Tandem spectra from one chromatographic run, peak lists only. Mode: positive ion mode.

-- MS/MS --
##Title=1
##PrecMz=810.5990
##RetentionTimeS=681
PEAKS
210.1137 (2)
646.4846 (61)
647.4922 (21)
810.6029 (100)

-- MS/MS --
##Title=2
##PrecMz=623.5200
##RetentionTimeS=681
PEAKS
115.0887 (75)
115.0947 (30)
116.0692 (15)
157.0959 (18)
202.0982 (14)
227.0557 (15)
282.1403 (15)
304.2111 (14)
323.2680 (23)
324.2750 (16)
336.3163 (17)
341.2773 (34)
341.2902 (22)
347.3026 (13)
349.2964 (17)
351.2993 (31)
351.3133 (100)
359.3084 (20)
369.3207 (37)
377.3159 (44)
390.0759 (14)
395.3366 (38)
396.3123 (15)
396.3372 (38)
409.2556 (14)
413.3459 (14)
503.3212 (14)
519.9739 (15)
528.0167 (22)
553.2996 (20)
582.8239 (14)
583.3121 (14)
583.3940 (25)
588.4730 (23)
605.5417 (25)
606.5265 (21)

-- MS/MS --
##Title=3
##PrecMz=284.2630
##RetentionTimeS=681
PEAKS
60.0467 (4)
88.0754 (11)
93.0746 (4)
116.1057 (7)
131.0833 (4)
144.1409 (5)
147.0822 (4)
149.1283 (2)
158.1554 (5)
159.0734 (3)
167.0906 (5)
170.0912 (4)
170.9984 (3)
171.1068 (7)
172.1672 (17)
172.1750 (13)
173.1747 (3)
184.1148 (3)
185.1265 (10)
187.1393 (3)
189.1313 (3)
191.0796 (5)
192.0738 (3)
197.1334 (7)
197.1431 (3)
198.1481 (3)
213.0608 (5)
225.1641 (3)
227.0727 (4)
228.0865 (4)
228.2339 (100)
229.2331 (4)
229.2429 (4)
251.0816 (3)
270.1102 (2)
278.7960 (4)

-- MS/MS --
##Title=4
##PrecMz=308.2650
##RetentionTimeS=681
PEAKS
67.0548 (18)
69.0674 (19)
81.0691 (25)
82.0726 (13)
83.0835 (11)
84.0830 (11)
91.0532 (26)
93.0717 (14)
94.0808 (20)
95.0814 (26)
95.0882 (32)
105.0692 (21)
107.0858 (30)
109.1016 (100)
111.1226 (14)
121.0969 (15)
123.1135 (19)
123.1208 (13)
133.0989 (26)
133.1075 (11)
135.1174 (10)
137.0935 (12)
137.1320 (11)
142.1250 (16)
147.1163 (16)
161.1431 (13)
175.1463 (20)
179.1808 (13)
188.0604 (20)
191.1806 (13)
226.2221 (14)
250.1588 (17)
265.1780 (28)
267.1172 (12)
273.2696 (13)
279.1891 (11)

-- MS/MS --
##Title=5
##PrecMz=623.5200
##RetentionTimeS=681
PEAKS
115.0853 (100)
131.0833 (10)
157.0485 (12)
174.1319 (10)
175.1398 (13)
210.1497 (11)
214.1010 (16)
230.0912 (12)
276.1997 (10)
310.0114 (11)
310.2484 (16)
323.2691 (48)
341.2870 (35)
344.8665 (14)
351.3037 (12)
370.3202 (12)
377.3191 (91)
377.3371 (21)
378.3289 (16)
387.3347 (14)
395.3267 (52)
395.3413 (14)
397.3459 (18)
413.3315 (15)
422.2359 (14)
447.2431 (15)
458.4354 (14)
459.3920 (13)
491.7726 (16)
538.9736 (11)
555.3469 (11)
564.7234 (10)
582.3408 (16)
583.2910 (16)
583.3889 (11)
609.2911 (16)

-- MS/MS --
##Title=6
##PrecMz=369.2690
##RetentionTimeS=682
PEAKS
81.0725 (59)
149.0469 (73)
163.1448 (49)
165.0500 (71)
176.1081 (85)
257.1575 (51)
300.2414 (96)
309.2339 (100)
313.1998 (49)
328.2708 (100)

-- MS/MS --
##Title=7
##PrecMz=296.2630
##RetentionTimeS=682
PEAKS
88.0745 (5)
88.0804 (4)
102.0927 (3)
198.1326 (2)
214.2176 (100)
215.2103 (3)
215.2227 (16)
256.2604 (8)
281.1228 (2)

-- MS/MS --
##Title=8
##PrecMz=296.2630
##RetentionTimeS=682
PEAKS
88.0787 (3)
102.0905 (3)
214.2168 (100)
215.2204 (13)
256.2655 (9)

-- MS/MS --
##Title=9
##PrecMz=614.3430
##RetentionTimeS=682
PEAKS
133.0874 (2)
177.1207 (2)
239.2386 (5)
450.4126 (6)
450.4709 (3)
473.3381 (100)
474.3424 (24)
475.3433 (7)

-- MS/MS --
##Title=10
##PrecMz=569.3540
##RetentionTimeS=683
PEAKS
89.0640 (21)
119.0819 (8)
133.0815 (16)
133.0874 (11)
189.0832 (14)
194.0034 (8)
222.1825 (13)
244.9392 (9)
259.1321 (9)
270.1250 (12)
298.3451 (17)
339.1081 (9)
356.2002 (8)
382.1805 (15)
404.4128 (8)
404.4334 (9)
405.4348 (16)
405.4486 (10)
406.4457 (100)
407.2063 (12)
445.2497 (11)
446.1101 (12)
463.2891 (12)
468.2607 (10)
501.2462 (9)
510.4239 (10)
520.7610 (8)
527.2189 (9)
528.2965 (10)
531.8513 (11)
547.3656 (11)
551.1763 (9)
552.5308 (11)

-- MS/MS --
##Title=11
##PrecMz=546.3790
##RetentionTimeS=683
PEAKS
83.0912 (48)
117.0931 (48)
131.0903 (34)
175.1317 (42)
187.1211 (53)
196.0557 (39)
205.0807 (35)
249.1601 (47)
259.1621 (35)
290.9463 (45)
316.7792 (35)
321.0846 (48)
336.9393 (37)
349.2631 (34)
354.7895 (44)
357.7174 (39)
367.2766 (45)
382.4132 (42)
385.2665 (37)
385.2814 (40)
401.1584 (48)
404.2198 (42)
412.2133 (39)
418.0884 (61)
431.7540 (34)
432.2948 (45)
440.7849 (47)
443.2973 (34)
461.3057 (35)
477.2941 (42)
477.3651 (100)
487.3196 (44)
505.2950 (42)
515.2889 (35)
528.6695 (35)

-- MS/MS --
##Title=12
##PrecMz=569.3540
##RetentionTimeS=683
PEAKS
133.0872 (27)
195.1272 (11)
207.1402 (6)
261.1763 (8)
282.0352 (9)
283.1854 (15)
291.0668 (8)
303.8894 (6)
325.3311 (5)
337.2327 (6)
351.0528 (6)
359.8159 (5)
360.2821 (8)
361.3128 (6)
363.7391 (6)
385.1711 (8)
385.6794 (6)
403.4135 (6)
404.4281 (6)
405.4220 (46)
406.4405 (100)
415.2827 (6)
416.2907 (6)
457.1891 (6)
476.2463 (8)
486.7918 (15)
493.1979 (6)
513.1931 (8)
515.4191 (8)
533.2974 (7)
533.4042 (9)
553.3765 (8)
558.7375 (6)

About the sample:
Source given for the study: cover crops
Preparation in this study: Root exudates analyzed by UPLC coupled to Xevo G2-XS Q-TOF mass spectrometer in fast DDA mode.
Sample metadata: material: root exudate
Dataset: CoverCrop RootExudates LCMS/MS DDA
Tags: cover crops
